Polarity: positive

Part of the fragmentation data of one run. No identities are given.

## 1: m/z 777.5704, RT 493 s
773.6216 7
777.5698 999

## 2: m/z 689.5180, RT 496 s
689.5184 999

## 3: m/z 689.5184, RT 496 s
687.5053 5
689.5187 999

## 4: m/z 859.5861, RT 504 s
115.0756 13
117.0916 23
175.1328 29
233.1770 21
429.3723 294
430.3774 98
679.4486 17
857.1069 49
857.6061 51
859.5867 999

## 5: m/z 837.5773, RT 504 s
99.0802 18
108.0861 17
115.0753 16
117.0920 30
175.1329 35
233.1753 36
291.2162 21
835.0939 38
835.5978 75
837.5736 999

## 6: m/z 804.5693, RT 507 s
215.1461 799
244.1645 987
273.1869 999
389.2497 603
447.2944 837
505.3330 644
563.3751 715
621.4174 717
679.4600 657
737.5032 621

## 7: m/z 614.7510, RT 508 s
108.0843 108
117.0915 179
137.1056 86
175.1310 126
233.1756 75
505.3366 54
611.4279 153
611.9244 216
612.4198 208
614.7446 999

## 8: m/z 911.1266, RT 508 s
99.0818 26
101.0978 22
117.0933 27
233.1769 22
838.0786 25
907.6633 108
908.1340 28
908.6624 79
909.6255 55
911.1219 999

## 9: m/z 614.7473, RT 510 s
99.0809 63
108.0862 167
115.0765 63
117.0903 94
137.1083 57
175.1334 69
389.2544 52
611.4247 96
611.9239 68
614.7429 999

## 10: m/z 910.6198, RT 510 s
99.0819 23
117.0914 52
175.1343 23
233.1735 20
291.2168 21
822.5548 23
907.6644 65
908.1423 33
908.6532 57
910.6198 999

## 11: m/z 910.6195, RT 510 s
87.0460 15
99.0803 24
117.0901 20
233.1760 16
369.2583 12
593.3903 12
907.6675 64
908.1398 40
908.6505 45
910.6199 999

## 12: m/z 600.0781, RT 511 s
81.0319 511
99.0799 475
108.0864 999
115.0748 587
117.0921 994
137.1083 519
175.1331 796
215.1510 579
233.1753 793
389.2478 563
